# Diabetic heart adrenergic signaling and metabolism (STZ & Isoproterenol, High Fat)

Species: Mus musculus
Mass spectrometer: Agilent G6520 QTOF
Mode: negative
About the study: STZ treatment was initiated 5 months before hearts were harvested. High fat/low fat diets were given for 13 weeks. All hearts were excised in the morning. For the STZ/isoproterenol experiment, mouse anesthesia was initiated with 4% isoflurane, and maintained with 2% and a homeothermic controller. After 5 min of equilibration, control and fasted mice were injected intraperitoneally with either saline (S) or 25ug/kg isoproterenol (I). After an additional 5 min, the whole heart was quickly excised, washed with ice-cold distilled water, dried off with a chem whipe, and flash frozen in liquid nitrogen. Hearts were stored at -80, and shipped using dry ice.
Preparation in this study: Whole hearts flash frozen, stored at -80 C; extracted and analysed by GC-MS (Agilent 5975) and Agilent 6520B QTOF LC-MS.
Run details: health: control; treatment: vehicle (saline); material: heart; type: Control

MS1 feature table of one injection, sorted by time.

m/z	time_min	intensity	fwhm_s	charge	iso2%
862.520	6.07	9.5e2	22	1	-
716.500	6.07	9.3e2	48	-	-
1001.605	6.07	9.0e2	53	1	-
750.470	6.07	8.1e2	10	-	-
155.100	6.08	2.5e3	23	-	-
160.090	6.08	2.1e3	47	-	-
242.071	6.08	1.1e3	10	-	-
761.515	6.10	2.0e3	28	-	-
907.553	6.10	1.5e3	20	1	-
262.119	6.12	1.1e3	30	-	-
222.093	6.13	1.1e3	12	-	-
900.487	6.13	1.1e3	47	-	-
159.095	6.15	1.5e3	21	-	-
1121.987	6.15	1.0e3	76	-	-
144.103	6.15	8.2e2	18	-	-
893.563	6.17	3.5e3	37	-	-
254.062	6.17	1.2e3	20	-	-
407.145	6.17	1.1e3	7	-	-
57.031	6.17	1.0e3	21	-	-
247.031	6.17	8.1e2	28	-	-
600.215	6.18	1.0e3	18	-	-
764.534	6.18	8.0e2	50	-	-
110.970	6.20	3.1e3	17	-	-
147.078	6.20	1.9e3	46	-	-
540.172	6.20	1.5e3	41	-	-
919.593	6.20	9.5e2	38	1	-
177.082	6.22	2.0e3	9	-	-
97.023	6.22	8.7e2	16	-	-
894.568	6.23	1.9e3	32	1	22
221.105	6.23	8.9e2	6	-	-
249.135	6.25	1.6e3	36	-	-
862.523	6.28	8.6e2	12	-	-
680.597	6.28	8.4e2	45	1	-
810.495	6.28	8.1e2	7	-	-
381.082	6.32	1.1e3	75	-	-
146.011	6.32	8.7e2	7	-	-
538.172	6.33	3.1e3	56	-	-
177.083	6.33	3.1e3	15	-	-
208.060	6.33	1.1e3	64	-	-
247.034	6.33	8.1e2	11	-	-
920.600	6.35	9.2e2	12	-	-
92.923	6.37	1.1e3	37	-	-
331.252	6.37	9.7e2	29	-	-
806.524	6.38	1.5e3	84	-	-
882.499	6.40	2.7e3	54	-	-
243.036	6.42	1.9e3	36	-	-
309.207	6.42	1.2e3	25	-	-
341.095	6.42	9.0e2	25	-	-
762.515	6.42	8.5e2	11	-	-
616.450	6.42	7.9e2	23	-	-
378.075	6.43	3.8e3	121	-	-
285.088	6.43	2.8e3	154	-	-
695.443	6.45	1.1e3	57	1	-
343.111	6.46	2.7e3	81	-	-
328.223	6.46	1.2e3	85	-	-
305.236	6.46	8.6e2	102	-	-
137.017	6.48	1.8e3	14	-	-
780.525	6.48	1.8e3	54	-	-
805.511	6.48	9.6e2	9	-	-
435.028	6.48	8.4e2	36	-	-
222.092	6.48	8.1e2	7	-	-
825.514	6.51	3.4e3	47	-	-
721.466	6.51	2.8e3	58	-	-
600.214	6.53	1.3e3	33	-	-
877.565	6.53	1.0e3	44	-	-
735.441	6.53	8.1e2	45	-	-
221.059	6.55	2.3e3	42	-	-
209.999	6.55	1.5e3	6	-	-
645.279	6.55	1.3e3	13	-	-
279.014	6.55	9.3e2	40	-	-
698.460	6.56	8.5e2	11	-	-
722.469	6.58	1.7e3	53	-	-
869.547	6.60	3.5e3	79	-	-
820.531	6.60	2.2e3	7	-	-
329.236	6.60	1.6e3	8	-	-
291.153	6.60	1.5e3	7	-	-
258.910	6.60	8.4e2	32	-	-
895.581	6.60	8.3e2	33	-	-
171.098	6.63	2.6e3	22	-	-
465.139	6.63	1.0e3	21	-	-
798.511	6.63	1.0e3	52	1	-
781.528	6.65	1.1e3	43	-	-
826.521	6.66	4.2e3	96	1	-
173.085	6.66	2.6e3	25	-	-
870.554	6.66	1.6e3	52	1	-
620.578	6.66	1.1e3	32	-	-
331.251	6.66	9.3e2	29	-	-
877.556	6.66	8.7e2	11	-	-
789.512	6.68	1.5e3	19	-	-
309.210	6.68	1.4e3	10	-	-
289.045	6.68	9.6e2	21	-	-
893.571	6.68	9.0e2	37	-	-
359.107	6.68	8.8e2	6	-	-
316.104	6.70	9.4e2	43	-	-
243.042	6.71	8.7e2	15	-	-
797.508	6.73	1.4e3	56	-	-
753.445	6.73	9.0e2	23	1	-
646.288	6.73	8.2e2	20	1	-
379.218	6.73	8.1e2	31	-	-
751.493	6.75	8.7e2	23	-	-
